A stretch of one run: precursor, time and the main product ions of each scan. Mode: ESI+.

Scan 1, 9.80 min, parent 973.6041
> 25 %	629.272	630.276
5–25 %	226.949	631.275
≤ 5 %	240.914	246.263	288.917	361.894	532.344	542.235	554.057	607.300	632.282	860.793

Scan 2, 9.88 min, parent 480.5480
> 25 %	279.193	480.547
5–25 %	228.234	242.289	256.271	280.198	337.260	346.327	369.202	395.325	478.179	478.356
≤ 5 %	313.162	441.141	442.413

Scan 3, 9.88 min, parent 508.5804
> 25 %	508.582
5–25 %	154.011	232.137	240.094	254.141	256.295	284.332	292.311	306.892	371.170	373.217	397.846	405.241	408.931	438.303	489.358	506.335	506.553

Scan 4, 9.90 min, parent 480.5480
> 25 %	480.550
5–25 %	279.192	284.325	314.266	351.707	403.324	439.135	441.125
≤ 5 %	257.276	329.238	352.353	399.265	439.302	440.118	478.408

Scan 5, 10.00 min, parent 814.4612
> 25 %	814.466
5–25 %	226.952	264.131	277.199	320.867	430.915	484.286	505.261	608.874	688.364	728.389	729.399	730.386	733.273	768.422	769.428	770.430	797.453

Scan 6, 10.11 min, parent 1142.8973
> 25 %	621.307	622.308	644.301
5–25 %	226.949	252.873	362.921	377.190	623.313	623.454	643.282	659.264	688.313	700.213	722.829	749.434	750.693	773.694	811.243

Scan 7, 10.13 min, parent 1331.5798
> 25 %	643.287	644.287	711.273
5–25 %	621.309	622.298	645.291	665.134	665.269	666.268	683.282	684.282	712.275	713.283	1036.917	1282.099	1285.576	1286.605	1331.582

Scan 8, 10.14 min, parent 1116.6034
> 25 %	643.287	644.292
5–25 %	621.307	622.313	645.297
≤ 5 %	498.896	1116.597

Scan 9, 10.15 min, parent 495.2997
> 25 %	495.299
5–25 %	226.949	270.312
≤ 5 %	112.124	158.965	191.000	242.283	243.281	301.153	362.923	363.776	376.203	455.732	471.805	474.303	492.193	492.564	493.564

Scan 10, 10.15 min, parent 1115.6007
> 25 %	643.290	644.292
5–25 %	226.951	621.308	622.301	645.291
≤ 5 %	362.929	420.890	430.911	491.385	585.464	623.329	665.250	847.255	1044.651

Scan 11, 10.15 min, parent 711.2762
> 25 %	643.292	644.290
5–25 %	226.952	320.264	325.144	379.235	430.900	444.873	563.260	572.290	581.848	624.814	645.297	665.266	666.279	683.295	707.523	709.425

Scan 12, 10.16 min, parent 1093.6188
> 25 %	621.307	622.311
5–25 %	623.312
≤ 5 %	226.948	643.289	644.282

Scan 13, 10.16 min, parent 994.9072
> 25 %	522.596	523.602	643.286
5–25 %	226.949	378.162	450.808	456.841	469.283	501.875	522.531	522.905	524.607	524.809	525.603	578.798	644.287	677.254	778.738

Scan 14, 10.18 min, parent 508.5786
> 25 %	508.580
5–25 %	158.971	160.960	162.192	223.941	226.950	298.915	302.187	306.905	308.890	325.809	356.396	423.315	471.105	478.530	492.560	505.448	506.566

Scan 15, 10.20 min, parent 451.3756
> 25 %	451.377
5–25 %	143.061	178.996	259.025	268.304	314.838	349.326	358.741	381.184	407.162	413.268	449.191

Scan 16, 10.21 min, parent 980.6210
> 25 %	643.290	644.291
5–25 %	226.949	645.299
≤ 5 %	154.083	158.965	304.145	352.899	367.807	436.879	437.145	437.237	509.596	523.592	556.831	587.440	712.299	837.810

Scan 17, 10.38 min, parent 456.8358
> 25 %	162.938	184.884	185.151	199.066	219.215	232.920	247.065	250.880	252.875	273.144	297.328	320.963	321.862	332.326	403.232	407.315	409.108	419.381

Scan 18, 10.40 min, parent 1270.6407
> 25 %	635.324	636.325
5–25 %	637.327
≤ 5 %	634.314	638.327

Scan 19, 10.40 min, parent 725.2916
> 25 %	657.303	658.309
5–25 %	226.948	252.885	365.201	381.308	387.207	505.708	522.591	560.219	585.281	586.279	656.928	659.304	660.315	679.289	697.300	698.294

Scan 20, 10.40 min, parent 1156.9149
> 25 %	635.322	636.324
5–25 %	337.929	363.025	522.828	637.335	657.303	658.298	697.334	702.858	726.297	1069.753	1125.235
≤ 5 %	252.886	527.342	700.257	701.263	777.988

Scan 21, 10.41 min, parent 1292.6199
> 25 %	657.305	658.309
5–25 %	635.325	659.310	1292.613
≤ 5 %	540.755	581.449	657.395	1020.545	1124.547

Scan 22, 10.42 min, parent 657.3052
> 25 %	657.306
≤ 5 %	216.937	226.951	252.872	469.198	484.224	497.230	539.241	540.244	541.213	543.173	583.260	583.299	585.282	586.296	587.310	650.333	653.453

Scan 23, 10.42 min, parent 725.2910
> 25 %	226.949	657.305	658.310	679.290	680.290
5–25 %	158.964	176.100	252.870	277.138	352.802	466.347	488.790	592.810	659.303	681.284	697.291	711.542	721.481

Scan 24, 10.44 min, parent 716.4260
> 25 %	716.428
5–25 %	713.368
≤ 5 %	226.955	320.867	344.940	363.195	430.907	432.227	442.858	443.240	446.891	461.220	462.222	649.319	681.430	685.098	714.357	714.394

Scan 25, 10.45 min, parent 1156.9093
> 25 %	635.325	636.328	637.334
5–25 %	158.966	226.951	388.865	494.593	495.568	498.910	561.312	628.602	633.371	652.473	657.285	741.753	867.742	1068.746	1134.436

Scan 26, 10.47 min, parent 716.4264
> 25 %	716.424
5–25 %	226.949
≤ 5 %	158.967	195.004	363.189	424.241	430.910	432.227	433.220	447.902	460.217	498.890	535.280	537.287	583.869	585.872	713.380	714.385

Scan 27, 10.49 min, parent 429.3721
> 25 %	226.950	429.371
≤ 5 %	143.086	145.098	147.080	150.135	171.116	175.109	175.141	227.955	231.210	336.057	370.324	393.344	411.357	413.366	427.304	427.362

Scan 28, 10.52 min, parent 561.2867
> 25 %	435.248	447.216	461.228	535.273	535.298	561.282
5–25 %	276.161	437.140	448.219	474.234	507.264	519.232	533.254	534.243	536.283	549.322	551.961	559.385

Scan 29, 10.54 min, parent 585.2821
> 25 %	585.281
5–25 %	158.968	217.080	226.934	254.286	290.092	329.057	333.280	379.921	445.376	447.908	487.342	515.349	555.760
≤ 5 %	250.127	374.875	547.355	555.333

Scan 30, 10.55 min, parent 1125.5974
> 25 %	563.300	564.304
5–25 %	562.289	565.308
≤ 5 %	585.283

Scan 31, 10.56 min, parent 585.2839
> 25 %	585.283
≤ 5 %	107.969	226.956	352.820	378.897	446.889	449.853	485.232	557.256	582.400	582.595	582.895	583.390

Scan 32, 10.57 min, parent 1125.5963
> 25 %	563.302	564.305
5–25 %	562.289	565.307

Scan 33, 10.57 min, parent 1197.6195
> 25 %	563.303	564.305	635.322	636.326
5–25 %	226.951	430.908	565.309	585.279	637.324
≤ 5 %	561.288	562.296	586.284	634.877

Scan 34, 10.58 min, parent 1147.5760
> 25 %	585.282	586.285
5–25 %	216.922	398.823	481.080	514.874	530.836	563.305	564.309	582.875	585.379	587.297	637.319	657.545	686.792	698.115	1036.708	1147.562

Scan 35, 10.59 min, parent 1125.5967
> 25 %	563.301	564.303
5–25 %	562.289	565.304
≤ 5 %	226.949	566.883	635.314

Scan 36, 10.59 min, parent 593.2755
> 25 %	503.244	593.276
5–25 %	151.174	184.887	249.108	258.897	294.940	320.867	368.166	389.851	414.111	417.906	460.229	504.250	505.252	521.308	549.289	590.447

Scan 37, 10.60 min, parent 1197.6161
> 25 %	563.301	564.303	635.322	636.323
5–25 %	226.952	364.927	435.672	561.284	562.286	563.151	565.308	583.894	585.291	586.294	634.316	634.873	638.331	657.361

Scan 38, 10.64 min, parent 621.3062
> 25 %	621.307
5–25 %	561.286	562.290
≤ 5 %	226.946	263.127	340.359	420.871	447.223	459.212	461.231	462.242	473.230	486.974	492.259	533.254	534.254	575.269	619.383

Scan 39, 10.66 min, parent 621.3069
> 25 %	621.308
5–25 %	226.953	473.236	561.284	562.289
≤ 5 %	227.021	311.295	336.930	460.232	461.224	488.894	533.254	547.265	584.307	593.286	594.283	619.397	619.431

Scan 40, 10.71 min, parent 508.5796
> 25 %	508.579
5–25 %	306.895	441.294
≤ 5 %	240.273	242.289	243.952	256.258	257.264	270.324	371.331	440.167	442.295	474.298	479.139	488.420	505.815	505.925	506.579

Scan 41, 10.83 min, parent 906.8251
> 25 %	226.950	702.873
5–25 %	158.962	227.952	228.950	279.219	362.925	430.910	490.872	538.254	539.258	608.644	634.880	710.754	770.849	903.567	903.823	904.575

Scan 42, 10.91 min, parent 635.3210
> 25 %	226.948	362.926	561.279	635.320
5–25 %	158.963	363.932	430.910	460.224	461.233	535.270	562.289	563.299	566.885	569.372	589.263	590.300	607.288	633.426

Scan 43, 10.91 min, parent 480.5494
> 25 %	480.546
5–25 %	270.310	441.297	442.301
≤ 5 %	179.138	244.953	298.906	382.328	397.189	405.322	414.031	434.695	439.116	439.171	441.131	442.364	477.295	478.396

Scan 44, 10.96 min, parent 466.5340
> 25 %	466.534
5–25 %	158.963	226.952	464.517
≤ 5 %	110.103	168.182	213.887	242.289	254.138	270.319	344.980	362.971	381.331	385.181	441.855	446.175	464.194	464.453

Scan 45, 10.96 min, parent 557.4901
> 25 %	279.191	557.491
5–25 %	218.926	226.949	230.931	258.730	263.141	280.192	294.940	298.929	303.225	352.904	371.154	425.135	449.401	554.572	554.635	555.344

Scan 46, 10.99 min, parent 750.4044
> 25 %	709.380	710.386	711.378
5–25 %	187.120	226.954	253.875	320.866	362.907	432.915	441.296	491.271	492.215	495.554	693.347	694.349	710.465	712.390	748.570

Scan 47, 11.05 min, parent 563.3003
> 25 %	563.302
5–25 %	226.951	294.940	362.925	430.913	507.273
≤ 5 %	158.964	433.197	434.250	436.259	447.219	448.222	461.239	517.255	535.301	560.392	560.429	560.517

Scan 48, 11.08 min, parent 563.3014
> 25 %	563.302
5–25 %	158.966	226.951	362.927	430.914	535.274	558.498
≤ 5 %	294.939	434.246	435.252	436.260	447.219	461.235	498.895	536.283	557.492	560.382	561.282

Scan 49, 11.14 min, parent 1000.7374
> 25 %	494.564	495.566
5–25 %	134.111	158.961	174.947	226.950	243.930	362.929	422.951	430.914	456.843	471.766	496.566	497.555	498.910	679.721	801.795	952.840

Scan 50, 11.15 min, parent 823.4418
> 25 %	226.950	535.272	823.444
5–25 %	158.961	213.134	277.177	284.922	301.169	362.922	418.028	430.910	465.204	478.250	517.248	536.270	557.492	688.614	821.445

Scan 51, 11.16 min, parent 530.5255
> 25 %	530.525
5–25 %	158.964	226.951	228.975	353.325	430.901	498.904	528.516
≤ 5 %	159.966	227.953	319.277	329.230	369.327	399.184	420.869	482.215	488.511	515.525

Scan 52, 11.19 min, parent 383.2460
> 25 %	342.219	343.223	344.219
5–25 %	89.936	175.047	184.888	187.059	189.075	217.095	231.114	237.083	259.146	259.184	261.154	273.157	315.208	316.220	345.219

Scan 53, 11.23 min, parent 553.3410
> 25 %	497.280	498.283
≤ 5 %	279.191	441.215	499.285

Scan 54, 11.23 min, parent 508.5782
> 25 %	508.582
5–25 %	256.263	441.296	506.569
≤ 5 %	137.127	158.963	175.045	184.888	226.950	230.075	231.079	256.296	257.269	264.898	273.114	390.862	413.204	505.730

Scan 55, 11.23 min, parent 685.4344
> 25 %	685.438
5–25 %	151.086	226.950	243.940	294.947	324.846	349.263	352.843	358.243	361.232	497.285	508.222	535.273	536.265	557.395	598.914	617.487	651.938

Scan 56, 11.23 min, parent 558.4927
> 25 %	279.191	499.286	556.487	558.494
5–25 %	273.183	280.196	288.931	352.888	418.354	493.005	498.293	506.357	513.399	516.499	535.288	548.255	555.545	556.548

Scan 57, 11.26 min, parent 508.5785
> 25 %	508.580
5–25 %	135.049	228.235	257.272	505.376
≤ 5 %	59.949	107.967	158.965	230.079	250.048	254.858	256.256	264.878	354.369	441.284	505.747	506.343	506.554

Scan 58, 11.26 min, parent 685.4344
> 25 %	685.435
5–25 %	158.961	181.087	200.949	225.008	243.032	320.869	430.297	466.274	496.272	519.269	550.835	615.482	617.476	642.282	669.372	683.429	683.576

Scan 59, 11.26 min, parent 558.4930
> 25 %	279.193	558.492
5–25 %	84.981	133.058	141.115	158.964	217.077	226.955	281.199	294.940	307.108	320.869	475.221	498.286	499.285	502.882	555.512	555.828

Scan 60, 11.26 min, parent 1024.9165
> 25 %	494.563	495.566
5–25 %	158.967	226.951	275.167	362.930	391.247	430.922	437.173	492.572	496.571	515.783	517.543	522.592	817.754	838.845	846.727	932.781

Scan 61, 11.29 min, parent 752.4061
> 25 %	709.379	710.386	711.382	712.379
5–25 %	158.962	177.113	226.955	251.123	264.273	383.187	447.902	495.574	566.922	694.349	695.359	709.132	750.501	752.403

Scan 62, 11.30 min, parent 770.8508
> 25 %	158.985	226.979	430.972	498.965
5–25 %	122.110	227.985	280.295	294.984	344.271	362.976	366.947	473.127	566.962	634.964	702.949	767.504	767.784	768.578

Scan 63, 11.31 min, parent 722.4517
> 25 %	158.984	444.284	445.292	685.521
5–25 %	119.098	149.101	206.138	244.955	446.279	447.967	516.950	517.325	684.520	686.526	718.902	719.477	719.578	719.913

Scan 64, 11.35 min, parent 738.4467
> 25 %	226.949	738.443
5–25 %	158.961	294.947	362.924	430.912	431.917	462.853	566.880	702.858	735.484	736.482
≤ 5 %	236.162	293.140	420.832	432.911	634.885	736.649

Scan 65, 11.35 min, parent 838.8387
> 25 %	158.964	226.949	362.925	566.884
5–25 %	294.937	352.920	388.275	430.912	435.950	498.897	510.223	565.447	567.886	634.868	702.863	770.859	835.647	838.840

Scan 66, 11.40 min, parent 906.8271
> 25 %	226.950	362.926	430.912	625.263	634.878	770.840	903.564	904.555
5–25 %	227.955	477.256	494.564	495.570	503.228	538.248	566.237	566.888	626.263	885.560

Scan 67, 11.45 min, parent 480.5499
> 25 %	480.549
5–25 %	143.028	229.267	230.248	240.273	254.281	264.163	418.334	439.137	440.134	441.302	442.303	464.544	478.523
≤ 5 %	324.355	335.953	343.237	370.086

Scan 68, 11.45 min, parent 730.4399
> 25 %	671.418	685.438	686.436	730.443
5–25 %	226.950	236.199	252.878	366.907	430.915	494.562	502.237	525.817	594.825	644.448	663.479	672.407	687.458	728.462

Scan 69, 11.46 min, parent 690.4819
> 25 %	690.481
5–25 %	138.028	158.967	201.170	216.928	226.099	226.950	236.022	265.118	354.887	412.921	430.906	496.565	686.447	687.443	687.517	688.452	688.770

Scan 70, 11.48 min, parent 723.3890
> 25 %	535.266	685.436	686.437	723.386
5–25 %	158.966	180.067	226.956	252.872	306.014	406.342	447.906	534.251	536.271	659.842	687.461	719.823	721.454	721.489

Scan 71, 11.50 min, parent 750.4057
> 25 %	709.382	710.382	711.369	712.382
5–25 %	158.963	213.073	226.951	294.935	431.366	494.571	509.590	653.306	683.528	695.340	713.149	713.380	746.851	747.848

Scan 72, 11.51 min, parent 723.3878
> 25 %	685.437
5–25 %	146.119	158.962	226.949	307.227	362.955	392.271	467.344	524.830	535.261	536.262	544.940	545.252	642.498	686.354	686.444	719.823	723.396

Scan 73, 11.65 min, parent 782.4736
> 25 %	780.721	782.471
5–25 %	158.962	226.948	444.231	504.242	779.507
≤ 5 %	156.063	233.189	249.076	261.194	445.275	504.284	505.255	509.536	524.837	722.445	723.467

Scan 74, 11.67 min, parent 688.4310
> 25 %	688.433
5–25 %	226.952	685.435	686.442
≤ 5 %	158.961	216.920	231.125	336.925	368.308	425.245	432.225	433.272	460.220	461.231	478.226	517.146	619.499	661.570

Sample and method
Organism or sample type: Cyanobacteria
Mass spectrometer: maXis
Preparation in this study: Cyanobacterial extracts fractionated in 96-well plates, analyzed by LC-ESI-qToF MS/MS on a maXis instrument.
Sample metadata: method: LC-ESI-qToF MS/MS, maXis
Data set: Cyanobacteria
